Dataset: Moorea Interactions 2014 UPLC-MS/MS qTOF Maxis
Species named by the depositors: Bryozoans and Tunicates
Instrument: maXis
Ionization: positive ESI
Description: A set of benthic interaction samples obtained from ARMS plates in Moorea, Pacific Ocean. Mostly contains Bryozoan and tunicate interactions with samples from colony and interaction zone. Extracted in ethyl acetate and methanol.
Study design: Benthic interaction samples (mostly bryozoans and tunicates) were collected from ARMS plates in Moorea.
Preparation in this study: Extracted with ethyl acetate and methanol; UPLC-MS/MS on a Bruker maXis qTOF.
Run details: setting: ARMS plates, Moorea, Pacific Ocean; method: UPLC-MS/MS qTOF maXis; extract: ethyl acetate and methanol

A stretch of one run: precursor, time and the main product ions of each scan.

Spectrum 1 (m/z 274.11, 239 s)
peak_mz = 100.92, 106.63, 118.94, 133.99, 156.89, 158.47, 158.83, 164.87, 180.82, 182.83, 184.90, 188.33, 216.82, 216.85, 224.77, 231.78, 234.76, 234.81, 244.81, 251.76, 252.71, 260.76
Rel. Int. = 17, 23, 21, 21, 19, 20, 18, 26, 22, 25, 18, 18, 54, 22, 18, 18, 18, 100, 20, 19, 18, 22

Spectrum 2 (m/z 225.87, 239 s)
peak_mz = 74.04, 97.95, 119.02, 120.88, 125.72, 130.92, 132.00, 135.83, 136.04, 136.46, 137.83, 138.89, 142.98, 143.02, 156.88, 158.88, 158.91, 166.86, 174.89, 184.86, 193.83, 198.82
Rel. Int. = 47, 48, 50, 61, 52, 47, 40, 64, 39, 45, 46, 61, 40, 46, 72, 58, 51, 83, 100, 42, 51, 42

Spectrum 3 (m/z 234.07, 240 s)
peak_mz = 103.61, 111.02, 118.02, 118.85, 138.88, 140.88, 149.53, 150.88, 155.87, 158.83, 165.87, 166.86, 168.83, 177.43, 186.07, 191.36, 198.82, 199.80, 203.79, 204.91, 216.81, 228.94
Rel. Int. = 17, 16, 34, 17, 16, 16, 20, 16, 18, 19, 17, 17, 16, 20, 100, 17, 18, 24, 17, 18, 29, 16

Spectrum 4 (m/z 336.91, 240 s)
peak_mz = 148.81, 168.88, 184.86, 194.81, 198.87, 210.91, 216.76, 230.80, 242.78, 249.75, 256.79, 263.27, 269.76, 276.74, 277.77, 278.74, 283.72, 288.97, 294.75, 308.72, 312.74, 317.75
Rel. Int. = 43, 61, 47, 62, 39, 57, 47, 52, 42, 61, 40, 56, 64, 47, 44, 83, 54, 46, 100, 56, 50, 53

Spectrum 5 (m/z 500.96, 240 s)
peak_mz = 174.48, 177.00, 181.26, 212.98, 257.09, 260.89, 299.98, 302.97, 316.26, 388.35, 404.67, 412.60, 414.60, 426.56, 430.68, 434.76, 442.97, 451.74, 453.07, 457.62, 498.94, 500.97
Rel. Int. = 57, 41, 43, 53, 48, 43, 44, 41, 45, 65, 59, 46, 42, 51, 56, 46, 43, 42, 42, 100, 56, 92

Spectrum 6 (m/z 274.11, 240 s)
peak_mz = 76.22, 91.59, 105.01, 108.04, 113.77, 116.86, 128.62, 142.47, 152.86, 170.86, 188.86, 198.81, 210.81, 213.81, 216.82, 226.76, 234.81, 235.26, 235.82, 248.80, 252.82, 274.11
Rel. Int. = 65, 49, 43, 43, 41, 41, 58, 61, 51, 46, 41, 100, 43, 46, 67, 44, 73, 62, 54, 44, 46, 44

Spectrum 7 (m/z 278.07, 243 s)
peak_mz = 66.22, 87.50, 132.03, 134.86, 156.05, 162.01, 169.84, 174.88, 176.84, 184.86, 186.08, 187.08, 198.07, 198.81, 199.81, 208.01, 216.81, 218.82, 230.07, 234.81, 242.78, 249.77
Rel. Int. = 15, 17, 30, 26, 20, 16, 15, 16, 16, 19, 100, 15, 15, 22, 14, 15, 22, 20, 30, 50, 15, 17

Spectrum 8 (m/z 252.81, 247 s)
peak_mz = 104.89, 105.93, 114.91, 133.88, 158.08, 161.98, 170.83, 176.80, 180.82, 183.80, 187.30, 198.81, 199.30, 199.81, 214.81, 216.81, 219.82, 224.31, 233.79, 234.81, 235.80, 235.83
Rel. Int. = 25, 28, 25, 28, 34, 28, 30, 33, 24, 23, 33, 100, 27, 28, 22, 49, 32, 24, 29, 84, 26, 23

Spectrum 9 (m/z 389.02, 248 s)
peak_mz = 98.93, 116.00, 117.70, 148.93, 161.01, 215.76, 246.76, 251.77, 258.78, 261.26, 262.82, 262.93, 287.23, 304.65, 328.68, 330.20, 335.33, 336.71, 359.65, 368.66, 388.90, 389.02
Rel. Int. = 12, 12, 11, 23, 15, 13, 10, 13, 9, 11, 13, 10, 10, 15, 9, 17, 9, 13, 11, 14, 9, 100

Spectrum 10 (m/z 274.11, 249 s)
peak_mz = 78.97, 83.52, 101.47, 105.01, 106.59, 125.03, 128.91, 134.86, 154.89, 156.93, 165.49, 168.83, 193.82, 194.86, 198.81, 201.84, 209.49, 216.81, 217.81, 231.11, 234.81, 252.81
Rel. Int. = 50, 58, 45, 40, 40, 50, 47, 39, 42, 39, 59, 39, 44, 44, 75, 50, 40, 100, 39, 42, 62, 65

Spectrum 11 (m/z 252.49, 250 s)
peak_mz = 94.72, 110.91, 118.96, 122.88, 125.00, 138.88, 147.37, 156.89, 166.89, 173.83, 178.81, 184.87, 195.82, 196.90, 198.82, 200.83, 203.79, 216.81, 217.81, 219.03, 234.81, 252.80
Rel. Int. = 48, 47, 52, 43, 58, 49, 61, 71, 53, 45, 44, 44, 64, 47, 48, 49, 52, 44, 60, 55, 50, 100

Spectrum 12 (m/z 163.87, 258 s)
peak_mz = 48.31, 53.85, 70.68, 95.97, 96.08, 98.70, 100.15, 103.95, 107.40, 115.90, 121.95, 124.90, 133.90, 134.86, 134.90, 136.50, 143.86, 147.01, 152.86, 164.05
Rel. Int. = 53, 63, 42, 54, 47, 16, 8, 39, 51, 53, 49, 73, 100, 31, 49, 47, 19, 38, 43, 64

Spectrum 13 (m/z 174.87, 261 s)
peak_mz = 54.03, 88.90, 90.86, 92.43, 106.93, 116.86, 120.88, 133.90, 134.86, 136.86, 138.87, 140.88, 142.90, 143.95, 145.02, 148.38, 156.87, 157.87, 166.85, 174.84, 174.87, 174.92
Rel. Int. = 24, 39, 21, 46, 27, 35, 32, 34, 36, 26, 48, 29, 76, 34, 41, 21, 100, 23, 26, 31, 82, 40

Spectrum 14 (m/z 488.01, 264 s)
peak_mz = 133.01, 247.98, 254.27, 301.67, 312.66, 314.28, 332.67, 355.48, 389.65, 392.31, 392.60, 413.03, 428.60, 429.61, 434.01, 446.60, 448.59, 470.01, 471.00, 472.94, 484.99, 488.01
Rel. Int. = 11, 13, 13, 11, 14, 11, 11, 14, 12, 15, 13, 11, 24, 11, 12, 19, 13, 17, 11, 11, 13, 100

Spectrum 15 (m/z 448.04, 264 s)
peak_mz = 76.53, 101.11, 172.02, 216.02, 254.90, 257.63, 261.94, 277.70, 299.17, 309.09, 336.78, 340.39, 349.69, 350.67, 356.00, 361.67, 390.06, 403.06, 419.58, 445.01, 445.96, 448.03
Rel. Int. = 53, 58, 64, 90, 64, 76, 85, 88, 81, 61, 63, 92, 80, 81, 71, 92, 68, 56, 58, 56, 64, 100

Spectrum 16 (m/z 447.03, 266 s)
peak_mz = 135.01, 181.92, 187.30, 220.79, 262.98, 285.21, 288.91, 291.74, 312.69, 333.63, 336.91, 342.77, 344.66, 347.67, 357.02, 386.61, 392.60, 397.46, 412.03, 419.59, 424.62, 447.03
Rel. Int. = 13, 16, 15, 19, 20, 19, 16, 19, 13, 12, 11, 16, 13, 13, 13, 12, 11, 14, 13, 12, 11, 100

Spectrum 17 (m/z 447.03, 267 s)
peak_mz = 133.02, 186.03, 203.94, 205.02, 209.00, 254.06, 262.76, 265.80, 279.75, 294.75, 304.07, 304.71, 317.79, 325.95, 337.06, 341.03, 342.16, 358.67, 372.13, 412.05, 414.59, 447.03
Rel. Int. = 6, 6, 5, 7, 5, 6, 8, 8, 8, 7, 5, 5, 6, 5, 6, 5, 5, 5, 5, 5, 6, 100

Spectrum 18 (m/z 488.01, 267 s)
peak_mz = 195.98, 240.78, 314.68, 316.66, 333.62, 350.67, 353.66, 360.77, 370.66, 374.62, 388.13, 392.61, 396.64, 410.58, 411.35, 413.03, 414.04, 428.60, 476.48, 484.49, 485.02, 488.01
Rel. Int. = 16, 13, 14, 15, 11, 13, 12, 12, 11, 13, 17, 13, 14, 15, 12, 11, 17, 22, 13, 12, 17, 100

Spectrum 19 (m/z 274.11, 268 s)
peak_mz = 105.98, 134.87, 140.94, 151.47, 152.87, 162.98, 167.49, 168.50, 168.94, 174.49, 181.93, 188.93, 197.97, 198.82, 206.94, 208.81, 217.81, 230.11, 234.81, 239.80, 252.81, 274.11
Rel. Int. = 40, 69, 39, 43, 41, 47, 40, 37, 40, 42, 40, 46, 46, 50, 38, 38, 42, 52, 100, 40, 66, 80

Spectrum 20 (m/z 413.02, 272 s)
peak_mz = 95.80, 119.02, 120.01, 121.00, 134.92, 161.03, 183.01, 234.06, 288.75, 314.66, 334.67, 335.66, 341.07, 342.05, 353.65, 368.68, 370.67, 371.68, 374.00, 389.62, 410.95, 412.97
Rel. Int. = 32, 100, 34, 29, 34, 31, 34, 31, 32, 24, 52, 27, 23, 23, 27, 37, 34, 34, 33, 27, 24, 30

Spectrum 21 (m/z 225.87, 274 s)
peak_mz = 48.05, 86.68, 98.94, 104.90, 120.88, 132.86, 135.82, 138.88, 140.87, 140.89, 143.30, 143.96, 144.96, 152.88, 156.88, 158.90, 161.94, 172.86, 174.88, 184.87, 209.83, 209.91
Rel. Int. = 40, 33, 29, 33, 52, 39, 39, 35, 29, 28, 29, 35, 34, 36, 29, 29, 35, 36, 100, 41, 35, 34

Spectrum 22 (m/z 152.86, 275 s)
peak_mz = 74.76, 75.79, 87.49, 116.86, 117.01, 134.86, 135.02, 152.86
Rel. Int. = 44, 5, 27, 46, 35, 100, 37, 53

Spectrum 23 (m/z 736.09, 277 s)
peak_mz = 81.22, 131.01, 143.00, 183.97, 251.09, 334.95, 359.04, 360.05, 360.10, 407.51, 452.04, 471.05, 485.52, 525.97, 551.41, 563.01, 574.89, 595.17, 596.16, 628.43, 671.85, 672.91
Rel. Int. = 40, 34, 44, 21, 41, 31, 100, 26, 34, 44, 32, 26, 25, 37, 24, 24, 26, 28, 29, 37, 26, 24

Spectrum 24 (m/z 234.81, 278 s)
peak_mz = 52.92, 92.99, 93.74, 97.95, 130.93, 136.88, 140.96, 166.86, 168.83, 168.92, 176.84, 183.34, 183.83, 184.93, 187.92, 189.02, 194.84, 195.31, 212.85, 229.96, 230.93, 234.81
Rel. Int. = 49, 63, 63, 68, 53, 59, 50, 54, 60, 54, 67, 64, 70, 49, 63, 54, 50, 79, 52, 58, 52, 100

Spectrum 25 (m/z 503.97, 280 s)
peak_mz = 180.98, 185.00, 268.74, 268.90, 274.94, 303.70, 312.68, 327.78, 335.15, 369.06, 378.60, 390.58, 390.63, 392.07, 420.09, 437.57, 437.94, 442.51, 459.04, 476.98, 484.57, 503.97
Rel. Int. = 27, 30, 32, 32, 29, 40, 32, 28, 38, 38, 30, 43, 32, 36, 28, 28, 28, 34, 29, 28, 30, 100

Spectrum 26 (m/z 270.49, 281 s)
peak_mz = 127.47, 149.03, 162.97, 173.50, 178.95, 179.46, 180.84, 189.82, 193.47, 204.48, 213.81, 219.49, 221.51, 221.79, 224.47, 230.80, 234.49, 234.99, 235.49, 243.48, 243.99, 254.99
Rel. Int. = 43, 43, 45, 45, 39, 46, 47, 65, 49, 48, 44, 42, 42, 39, 45, 42, 39, 41, 53, 100, 44, 45

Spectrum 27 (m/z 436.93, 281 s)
peak_mz = 152.94, 178.99, 274.72, 282.72, 299.71, 302.67, 305.71, 320.69, 329.70, 341.00, 343.14, 343.65, 344.64, 345.00, 356.66, 356.99, 371.45, 378.66, 380.64, 387.92, 393.56, 436.94
Rel. Int. = 19, 15, 20, 17, 14, 16, 14, 21, 17, 24, 20, 21, 21, 14, 20, 14, 18, 17, 17, 15, 20, 100

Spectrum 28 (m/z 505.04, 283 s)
peak_mz = 157.01, 197.49, 266.02, 284.72, 290.73, 300.98, 327.69, 354.00, 389.01, 391.55, 392.59, 408.57, 413.08, 418.64, 425.80, 432.20, 434.31, 440.18, 455.56, 502.61, 504.97, 505.04
Rel. Int. = 10, 13, 9, 10, 11, 9, 9, 10, 8, 12, 9, 9, 9, 14, 8, 11, 8, 10, 11, 10, 17, 100

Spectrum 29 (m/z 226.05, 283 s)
peak_mz = 96.17, 101.89, 104.89, 112.93, 120.88, 126.02, 128.88, 138.54, 138.88, 146.83, 148.86, 148.89, 152.87, 153.61, 156.85, 156.89, 158.89, 161.34, 174.88, 184.86, 206.93, 218.33
Rel. Int. = 44, 41, 50, 50, 100, 60, 47, 43, 67, 44, 38, 45, 33, 35, 34, 51, 41, 35, 40, 86, 52, 48

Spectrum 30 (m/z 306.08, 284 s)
peak_mz = 85.58, 111.81, 135.12, 139.03, 162.02, 173.98, 174.65, 175.71, 182.09, 182.80, 185.79, 214.09, 214.82, 215.10, 221.80, 234.81, 236.81, 243.73, 258.09, 266.43, 288.08, 303.12
Rel. Int. = 26, 22, 24, 21, 32, 22, 18, 18, 21, 24, 20, 100, 22, 25, 21, 19, 20, 21, 36, 21, 19, 22

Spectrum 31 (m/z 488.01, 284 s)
peak_mz = 114.96, 180.00, 246.01, 285.85, 315.88, 328.60, 330.67, 333.72, 337.06, 385.85, 409.13, 411.60, 413.02, 428.60, 435.99, 440.29, 448.80, 469.27, 470.00, 471.01, 488.01, 488.10
Rel. Int. = 4, 5, 5, 5, 6, 5, 6, 5, 5, 5, 5, 5, 9, 8, 6, 5, 5, 5, 6, 6, 100, 5

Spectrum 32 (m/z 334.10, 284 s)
peak_mz = 131.59, 132.02, 146.03, 162.02, 171.02, 186.81, 197.84, 198.84, 215.81, 224.00, 234.81, 242.10, 243.12, 253.96, 264.74, 272.10, 286.11, 289.46, 294.75, 312.75, 334.00, 334.10
Rel. Int. = 44, 33, 38, 32, 32, 34, 36, 37, 42, 35, 36, 58, 37, 46, 38, 55, 41, 35, 38, 42, 39, 100

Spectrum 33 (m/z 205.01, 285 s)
peak_mz = 84.65, 97.94, 101.90, 104.90, 108.29, 115.90, 120.88, 123.00, 127.99, 131.01, 134.86, 138.88, 140.99, 148.86, 156.88, 174.87, 178.99, 184.86, 185.03, 194.80, 200.84, 201.33
Rel. Int. = 38, 100, 37, 41, 39, 41, 34, 48, 36, 46, 40, 43, 41, 29, 46, 37, 35, 32, 37, 35, 61, 49

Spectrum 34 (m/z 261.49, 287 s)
peak_mz = 106.94, 116.00, 131.92, 138.91, 156.69, 164.85, 180.97, 189.48, 194.99, 198.84, 203.51, 212.51, 213.47, 213.52, 218.81, 227.79, 230.51, 232.27, 234.99, 243.49, 253.79, 255.05
Rel. Int. = 40, 48, 40, 36, 39, 40, 42, 46, 45, 50, 42, 47, 41, 59, 45, 36, 100, 37, 42, 52, 37, 38

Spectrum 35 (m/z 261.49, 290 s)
peak_mz = 114.15, 120.95, 172.46, 186.49, 187.99, 188.46, 196.98, 200.46, 200.49, 202.48, 204.01, 204.53, 204.99, 207.47, 212.52, 213.01, 215.47, 230.50, 231.50, 234.49, 243.49, 252.49
Rel. Int. = 28, 31, 30, 30, 29, 32, 30, 28, 35, 28, 30, 30, 34, 28, 29, 29, 29, 43, 30, 55, 100, 42

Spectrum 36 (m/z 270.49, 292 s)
peak_mz = 91.01, 120.89, 121.03, 147.47, 174.50, 175.50, 188.47, 189.61, 194.50, 203.98, 209.48, 212.51, 215.47, 219.54, 234.48, 234.76, 237.79, 243.49, 252.51, 258.79, 261.49, 270.16
Rel. Int. = 29, 34, 27, 33, 30, 30, 36, 30, 29, 30, 63, 32, 33, 40, 31, 28, 31, 100, 34, 31, 30, 49

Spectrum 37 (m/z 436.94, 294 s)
peak_mz = 98.99, 133.02, 181.01, 202.86, 239.90, 272.97, 281.81, 288.71, 289.35, 291.69, 302.94, 314.67, 336.70, 342.70, 344.11, 361.07, 367.74, 368.64, 378.65, 399.63, 403.46, 436.94
Rel. Int. = 11, 13, 10, 11, 11, 10, 14, 11, 16, 14, 17, 10, 11, 12, 10, 11, 12, 12, 14, 11, 12, 100

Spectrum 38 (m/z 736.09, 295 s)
peak_mz = 55.92, 77.19, 130.86, 147.04, 155.00, 182.03, 183.01, 183.96, 201.05, 243.12, 246.93, 293.13, 359.04, 360.06, 367.88, 378.07, 438.94, 479.52, 551.20, 564.67, 598.65, 629.37
Rel. Int. = 38, 54, 42, 44, 45, 56, 36, 36, 34, 32, 41, 32, 100, 35, 49, 38, 33, 45, 38, 35, 36, 42

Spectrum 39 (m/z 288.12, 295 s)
peak_mz = 112.15, 116.00, 118.02, 121.56, 165.52, 173.93, 182.09, 182.96, 184.89, 193.00, 198.82, 204.00, 216.81, 218.96, 236.96, 239.80, 242.10, 243.11, 243.77, 244.79, 268.75, 288.11
Rel. Int. = 59, 44, 51, 36, 56, 48, 38, 45, 54, 52, 64, 52, 42, 39, 69, 39, 100, 45, 45, 44, 40, 56

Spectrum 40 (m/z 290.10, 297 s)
peak_mz = 118.02, 122.01, 134.63, 134.92, 168.83, 182.96, 190.40, 200.96, 206.90, 216.96, 218.96, 221.24, 228.10, 229.72, 236.96, 237.97, 241.04, 241.54, 242.11, 242.67, 264.76, 288.12
Rel. Int. = 18, 17, 13, 16, 15, 14, 15, 12, 16, 14, 21, 18, 25, 18, 18, 24, 23, 20, 100, 14, 19, 20

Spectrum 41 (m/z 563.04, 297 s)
peak_mz = 130.92, 218.96, 242.85, 308.72, 318.84, 322.66, 334.69, 351.17, 363.97, 378.72, 380.19, 383.13, 387.63, 388.61, 402.59, 415.66, 425.59, 430.59, 436.77, 492.62, 561.05, 563.04
Rel. Int. = 22, 27, 25, 21, 21, 21, 22, 26, 21, 27, 25, 20, 25, 26, 21, 24, 24, 22, 21, 20, 40, 100

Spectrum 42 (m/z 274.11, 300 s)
peak_mz = 56.00, 97.07, 106.03, 139.97, 183.08, 192.32, 192.62, 198.82, 203.87, 212.79, 216.29, 216.81, 227.55, 228.47, 230.79, 232.11, 234.81, 245.03, 246.79, 252.81, 256.12, 274.11
Rel. Int. = 24, 24, 46, 27, 26, 27, 30, 53, 26, 24, 28, 85, 24, 34, 28, 26, 84, 24, 24, 34, 39, 100

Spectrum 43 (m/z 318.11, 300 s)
peak_mz = 46.40, 92.00, 102.03, 118.02, 121.64, 137.29, 160.95, 204.75, 220.82, 221.80, 223.97, 236.76, 243.99, 254.07, 254.30, 256.11, 262.76, 268.72, 270.12, 270.73, 282.11, 296.70
Rel. Int. = 36, 34, 36, 29, 37, 28, 34, 38, 44, 27, 28, 28, 31, 25, 27, 100, 38, 32, 35, 28, 29, 34

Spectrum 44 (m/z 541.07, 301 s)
peak_mz = 117.02, 125.03, 244.45, 311.19, 312.29, 339.28, 364.48, 368.25, 368.68, 395.74, 396.63, 425.63, 428.59, 430.92, 436.94, 438.26, 447.56, 448.58, 457.56, 459.48, 491.50, 502.45
Rel. Int. = 100, 50, 61, 60, 75, 90, 44, 52, 47, 59, 54, 45, 77, 52, 49, 44, 51, 53, 55, 44, 51, 50

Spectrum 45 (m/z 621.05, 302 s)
peak_mz = 163.02, 166.17, 206.96, 214.99, 228.98, 260.93, 367.92, 374.99, 389.73, 418.76, 429.58, 436.93, 453.11, 462.45, 476.97, 477.96, 490.21, 499.56, 525.47, 540.88, 574.44, 621.05
Rel. Int. = 21, 23, 20, 17, 21, 20, 17, 28, 21, 16, 18, 24, 28, 18, 22, 20, 23, 19, 22, 20, 19, 100

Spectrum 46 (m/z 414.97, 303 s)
peak_mz = 83.64, 98.93, 110.04, 118.97, 119.02, 158.48, 185.88, 247.51, 261.05, 271.46, 271.80, 278.25, 281.75, 282.69, 289.74, 290.67, 301.33, 320.15, 352.66, 352.90, 354.63, 368.91
Rel. Int. = 42, 33, 47, 47, 100, 34, 41, 44, 36, 47, 34, 47, 51, 34, 33, 34, 35, 48, 39, 34, 34, 37

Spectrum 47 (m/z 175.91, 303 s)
peak_mz = 68.56, 81.24, 99.10, 112.93, 116.88, 116.92, 118.73, 118.98, 120.38, 120.89, 122.00, 123.94, 124.90, 128.99, 138.87, 139.88, 140.88, 144.68, 151.95, 156.87, 156.93, 170.86
Rel. Int. = 41, 26, 33, 55, 52, 62, 45, 53, 73, 54, 26, 48, 57, 36, 54, 25, 55, 35, 48, 100, 51, 37

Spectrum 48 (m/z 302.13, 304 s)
peak_mz = 111.38, 143.57, 149.00, 202.95, 205.34, 206.78, 212.80, 213.78, 218.94, 233.75, 240.15, 240.46, 243.80, 261.89, 263.75, 268.14, 274.73, 290.73, 294.75, 302.12
Rel. Int. = 33, 46, 39, 38, 45, 44, 35, 34, 32, 33, 36, 17, 50, 59, 35, 34, 40, 22, 32, 100

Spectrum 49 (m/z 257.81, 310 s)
peak_mz = 93.27, 137.62, 138.02, 150.86, 185.93, 186.00, 194.80, 200.80, 200.82, 201.00, 202.11, 207.47, 212.79, 213.25, 216.80, 234.80, 234.83, 235.80, 236.81, 237.80, 240.98, 252.80
Rel. Int. = 52, 45, 68, 51, 41, 35, 52, 84, 58, 37, 39, 34, 43, 44, 87, 48, 41, 43, 100, 38, 41, 86

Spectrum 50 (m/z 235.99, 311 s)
peak_mz = 52.64, 112.92, 120.88, 132.96, 146.38, 168.88, 170.84, 170.87, 172.54, 179.96, 180.81, 184.83, 189.87, 191.83, 196.82, 200.82, 216.80, 216.82, 218.80, 218.93, 224.80, 232.71
Rel. Int. = 70, 83, 86, 70, 30, 67, 100, 87, 60, 89, 62, 79, 83, 71, 78, 84, 71, 49, 57, 54, 59, 65

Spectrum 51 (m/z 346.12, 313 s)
peak_mz = 67.28, 105.00, 124.63, 134.86, 201.83, 231.98, 234.99, 240.09, 241.10, 242.89, 255.71, 256.72, 263.85, 270.70, 284.13, 287.21, 298.12, 302.99, 304.66, 313.02, 341.04, 346.12
Rel. Int. = 38, 48, 37, 47, 63, 42, 46, 100, 59, 37, 46, 44, 45, 51, 37, 35, 36, 41, 36, 38, 34, 85

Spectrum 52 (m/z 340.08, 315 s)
peak_mz = 117.01, 157.49, 163.02, 175.89, 190.19, 201.79, 220.93, 222.76, 222.84, 228.79, 234.25, 240.09, 243.26, 260.03, 260.76, 263.74, 272.27, 277.79, 296.75, 313.02, 322.71, 340.08
Rel. Int. = 26, 47, 28, 27, 30, 31, 33, 28, 38, 44, 28, 34, 30, 30, 39, 24, 41, 31, 26, 33, 26, 100

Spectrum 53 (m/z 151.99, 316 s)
peak_mz = 49.45, 50.20, 62.21, 63.99, 70.80, 78.16, 86.97, 90.06, 95.97, 97.93, 104.97, 111.98, 113.97, 116.86, 125.48, 130.92, 131.93, 132.98, 134.86, 135.02, 137.95, 141.93
Rel. Int. = 28, 35, 42, 46, 29, 37, 43, 51, 48, 44, 83, 38, 93, 58, 55, 52, 51, 34, 100, 34, 37, 34

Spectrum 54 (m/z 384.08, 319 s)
peak_mz = 111.99, 172.86, 173.13, 186.96, 196.93, 204.96, 221.06, 230.80, 230.93, 233.32, 236.96, 243.34, 259.74, 263.54, 284.94, 290.73, 295.70, 313.83, 374.79, 382.15, 383.90, 384.08
Rel. Int. = 12, 14, 14, 12, 9, 11, 13, 9, 13, 16, 9, 8, 10, 12, 12, 10, 12, 10, 8, 9, 10, 100

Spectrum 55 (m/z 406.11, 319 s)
peak_mz = 87.36, 132.03, 198.85, 222.97, 239.11, 256.11, 259.51, 284.89, 297.72, 300.11, 302.12, 316.96, 320.68, 327.70, 328.73, 332.45, 333.88, 344.11, 363.69, 390.74, 406.05, 406.11
Rel. Int. = 10, 16, 9, 11, 9, 13, 9, 9, 10, 100, 9, 9, 11, 9, 14, 9, 10, 26, 9, 9, 9, 43

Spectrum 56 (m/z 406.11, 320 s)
peak_mz = 96.06, 175.85, 185.88, 199.88, 202.99, 212.11, 236.83, 251.76, 253.20, 256.11, 256.95, 258.35, 267.70, 276.79, 289.84, 296.70, 297.72, 300.11, 301.13, 308.74, 344.11, 406.11
Rel. Int. = 18, 23, 18, 26, 21, 21, 29, 25, 19, 45, 23, 21, 26, 21, 23, 22, 23, 100, 27, 25, 24, 92

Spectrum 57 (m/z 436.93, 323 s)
peak_mz = 112.39, 136.85, 166.87, 168.05, 200.39, 220.92, 256.92, 269.69, 290.67, 296.74, 302.94, 312.88, 343.71, 358.16, 360.87, 380.90, 392.83, 396.64, 396.90, 423.02, 434.99, 436.93
Rel. Int. = 11, 13, 10, 11, 15, 11, 9, 9, 10, 10, 19, 9, 12, 12, 10, 10, 12, 9, 11, 10, 9, 100

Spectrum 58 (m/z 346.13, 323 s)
peak_mz = 105.42, 128.92, 163.99, 183.07, 195.38, 221.57, 235.74, 235.98, 238.73, 254.87, 260.74, 264.72, 268.98, 279.24, 284.13, 284.16, 298.14, 299.15, 300.21, 314.89, 328.75, 346.12
Rel. Int. = 29, 28, 28, 27, 35, 28, 32, 33, 23, 40, 23, 28, 30, 26, 100, 32, 31, 42, 30, 26, 27, 53

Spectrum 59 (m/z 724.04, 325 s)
peak_mz = 50.15, 84.51, 219.95, 305.99, 313.85, 364.92, 382.91, 390.60, 399.71, 403.68, 413.09, 413.25, 425.94, 436.93, 437.21, 437.94, 498.00, 557.41, 560.44, 584.72, 597.64, 634.66
Rel. Int. = 34, 30, 30, 26, 18, 21, 20, 27, 18, 22, 16, 17, 19, 100, 23, 23, 28, 19, 19, 16, 17, 17

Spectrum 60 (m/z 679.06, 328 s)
peak_mz = 180.46, 242.11, 262.98, 310.11, 339.01, 344.95, 378.10, 400.78, 416.64, 436.94, 466.98, 476.74, 488.54, 489.65, 497.92, 528.86, 558.42, 580.91, 581.42, 613.49, 650.66, 679.05
Rel. Int. = 27, 21, 16, 14, 16, 12, 14, 18, 18, 20, 12, 13, 12, 12, 14, 13, 15, 13, 16, 19, 14, 100

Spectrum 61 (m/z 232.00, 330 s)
peak_mz = 92.74, 96.51, 110.91, 114.20, 117.91, 134.98, 139.89, 148.97, 152.96, 156.00, 159.98, 160.84, 160.98, 174.99, 178.82, 185.03, 187.96, 188.97, 196.79, 198.79, 203.01, 214.01
Rel. Int. = 41, 34, 39, 37, 39, 35, 38, 35, 47, 43, 45, 38, 42, 44, 37, 37, 100, 50, 39, 36, 42, 37

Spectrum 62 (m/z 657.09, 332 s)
peak_mz = 57.54, 76.43, 82.19, 102.31, 114.95, 117.02, 175.04, 244.12, 245.84, 282.01, 283.01, 302.82, 310.97, 322.96, 353.51, 369.03, 423.79, 436.94, 437.93, 493.99, 504.61, 522.81
Rel. Int. = 24, 26, 24, 24, 22, 47, 32, 100, 21, 24, 24, 24, 24, 22, 23, 21, 25, 24, 28, 23, 32, 21

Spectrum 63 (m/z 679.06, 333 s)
peak_mz = 119.03, 124.93, 144.51, 183.96, 184.95, 222.03, 381.73, 437.63, 437.98, 440.94, 452.88, 466.07, 466.53, 547.40, 548.51, 580.47, 585.17, 643.76, 676.98, 677.03, 678.93, 679.06
Rel. Int. = 6, 5, 5, 5, 5, 6, 9, 5, 5, 5, 5, 7, 5, 5, 7, 6, 5, 6, 6, 5, 6, 100
